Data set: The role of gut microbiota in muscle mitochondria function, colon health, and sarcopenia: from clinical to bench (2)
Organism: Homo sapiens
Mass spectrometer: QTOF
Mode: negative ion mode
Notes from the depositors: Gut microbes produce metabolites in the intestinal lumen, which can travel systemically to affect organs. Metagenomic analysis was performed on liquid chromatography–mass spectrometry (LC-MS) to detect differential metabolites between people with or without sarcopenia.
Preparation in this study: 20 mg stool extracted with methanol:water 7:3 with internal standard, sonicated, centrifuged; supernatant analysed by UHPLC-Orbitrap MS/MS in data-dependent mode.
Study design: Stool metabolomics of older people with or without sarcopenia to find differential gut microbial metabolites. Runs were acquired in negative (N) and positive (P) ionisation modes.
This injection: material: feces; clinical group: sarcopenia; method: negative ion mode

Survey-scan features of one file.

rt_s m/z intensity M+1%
252 523.326 5.2e3 21
252 526.301 3.9e3 25
252 499.281 2.9e3 24
253 301.144 1.7e3 -
254 427.178 6.3e3 23
254 197.808 8.9e3 -
255 485.275 9.4e4 18
255 548.270 1.7e4 21
255 521.251 5.8e3 24
255 369.191 5.5e3 16
255 583.241 3.9e3 23
255 307.166 3.4e3 16
256 101.061 8.7e4 3
256 271.191 4.8e3 12
256 199.805 4.4e3 -
257 315.123 1.4e4 16
257 378.119 1.7e3 -
257 289.906 1.6e3 -
258 165.041 2.7e3 -
258 453.144 1.6e3 -
258 237.124 1.6e3 -
259 635.307 1.7e3 26
260 165.072 1.9e4 8
260 121.082 1.3e4 8
260 293.102 1.7e3 -
260 195.811 7.8e3 -
262 307.166 4.3e3 14
262 210.113 3.8e3 -
263 157.087 1.9e3 -
264 174.997 4.2e3 -
265 187.098 2.2e4 7
265 235.000 1.8e4 9
265 278.990 1.6e4 -
265 245.139 5.5e3 11
265 279.990 2.2e3 -
265 125.097 1.8e3 -
265 150.002 1.6e3 -
265 267.030 2.8e3 18
266 483.259 9.8e3 20
266 546.254 1.6e3 30
266 503.191 2.6e3 27
267 337.176 5.9e3 16
267 261.161 4.6e3 18
267 285.113 4.3e3 14
267 305.150 2.4e3 19
267 241.123 2.1e3 17
267 373.153 1.7e3 -
267 329.102 6.8e3 18
268 427.178 3.8e3 23
269 481.243 1.5e3 -
269 235.139 4.8e3 15
270 121.029 2.7e3 -
270 609.327 1.6e3 37
271 144.045 2.9e3 19
271 312.145 1.2e4 12
271 212.129 2.9e3 13
272 261.161 3.6e3 16
272 337.176 3.2e3 18
272 305.150 2.8e3 19
272 467.264 6.1e3 25
272 530.259 1.8e3 32
275 255.822 4.7e3 -
276 321.181 3.3e3 21
276 357.157 1.7e3 28
276 453.144 6.3e3 20
276 220.023 2.1e3 -
276 457.233 1.8e3 26
277 91.056 1.9e5 4
277 317.150 7.9e3 17
277 135.046 6.5e3 8
277 159.102 5.2e3 -
277 293.079 4.2e3 18
277 295.886 2.3e3 -
277 257.819 4.9e3 -
277 297.883 2.1e3 -
277 217.048 1.5e3 -
278 245.139 2.2e3 -
278 349.176 2.0e3 20
280 144.045 3.9e3 -
280 130.066 3.8e3 11
280 530.259 3.7e3 22
280 174.056 1.9e3 -
280 503.240 1.6e3 28
281 389.123 4.5e3 18
281 155.107 1.6e3 -
282 491.228 7.5e3 23
282 554.223 3.6e3 27
282 1085.566 2.3e3 57
283 593.335 3.3e5 33
283 656.329 6.8e4 26
283 591.317 9.8e3 34
283 691.301 8.1e3 30
283 629.309 5.9e3 28
283 283.118 3.8e3 16
283 549.343 3.4e3 37
283 627.338 1.9e3 31
283 609.327 1.8e3 37
283 654.312 1.6e3 36
284 243.124 2.7e3 -
284 199.097 2.2e3 -
284 678.309 1.6e3 45
285 317.150 3.0e3 18
286 623.343 4.6e3 35
288 319.166 7.3e4 12
288 382.162 1.5e4 13
288 61.989 6.6e3 -
288 453.144 4.7e3 23
288 913.505 2.9e3 50
289 355.142 2.5e3 21
289 259.181 2.2e3 -
289 384.175 1.5e3 -
290 419.183 2.9e3 21
291 141.868 1.6e3 -
291 327.086 1.8e3 -
292 656.181 4.4e3 35
293 376.103 1.7e4 16
293 593.186 5.7e3 26
293 629.162 3.3e3 29
293 313.108 9.9e3 16
293 451.128 5.7e3 19
293 349.084 4.1e3 18
294 297.134 2.1e3 -
295 259.018 2.5e3 -
296 437.150 2.3e5 19
296 535.116 2.2e3 24
296 522.126 1.9e3 26
296 551.141 1.6e3 28
296 500.145 4.0e4 17
296 875.305 8.7e3 41
296 173.049 2.5e3 -
297 253.050 2.2e3 17
297 917.419 1.9e3 50
297 479.264 4.4e4 19
297 542.259 1.2e4 22
297 515.240 6.5e3 28
297 465.284 2.8e3 25
297 577.231 2.3e3 26
298 528.279 1.8e3 29
298 451.128 1.2e4 23
298 201.113 8.7e3 9
299 481.279 1.6e4 21
299 544.274 5.8e3 29
299 517.254 4.7e3 22
299 269.175 1.9e3 -
300 255.066 2.1e3 24
301 435.133 1.7e3 21
301 467.300 2.3e3 29
302 162.839 4.3e3 -
303 199.805 4.6e3 -
303 197.808 9.1e3 -
304 479.265 5.8e4 18
304 542.260 2.6e4 21
304 515.241 6.8e3 25
304 160.842 4.9e3 -
304 577.231 2.4e3 24
304 193.087 2.0e3 -
306 217.003 2.8e3 -
306 532.275 2.6e3 26
307 469.280 8.7e3 23
307 463.207 1.6e3 27
308 305.081 2.9e4 6
308 221.843 3.7e3 -
309 465.285 7.2e3 24
309 528.280 5.0e3 22
309 376.103 2.6e3 23
309 313.108 2.4e3 20
309 447.204 2.3e3 25
309 501.261 1.6e3 30
311 115.077 4.8e3 -
311 219.845 6.2e3 -
311 213.092 1.7e3 -
312 661.272 2.2e3 34
312 393.194 2.0e3 25
312 257.819 5.1e3 -
314 477.249 4.6e4 18
314 540.244 1.7e4 21
314 513.225 6.2e3 22
314 575.215 2.2e3 28
315 195.811 8.3e3 -
315 435.133 1.7e3 -
315 463.269 3.9e3 22
315 526.264 2.8e3 29
315 659.328 2.6e3 35
316 437.148 2.3e3 20
316 171.103 2.1e3 -
317 259.816 1.7e3 -
317 188.072 3.0e3 -
318 209.949 2.2e3 15
319 115.077 3.0e3 -
320 411.032 2.6e4 13
320 259.018 5.0e3 15
320 231.063 2.1e3 -
320 234.038 1.8e3 -
321 149.061 4.2e5 6
321 577.231 4.4e3 25
321 501.246 2.0e3 30
321 321.110 1.9e3 -
321 479.265 1.1e5 19
321 542.259 1.9e4 20
321 959.535 8.1e3 46
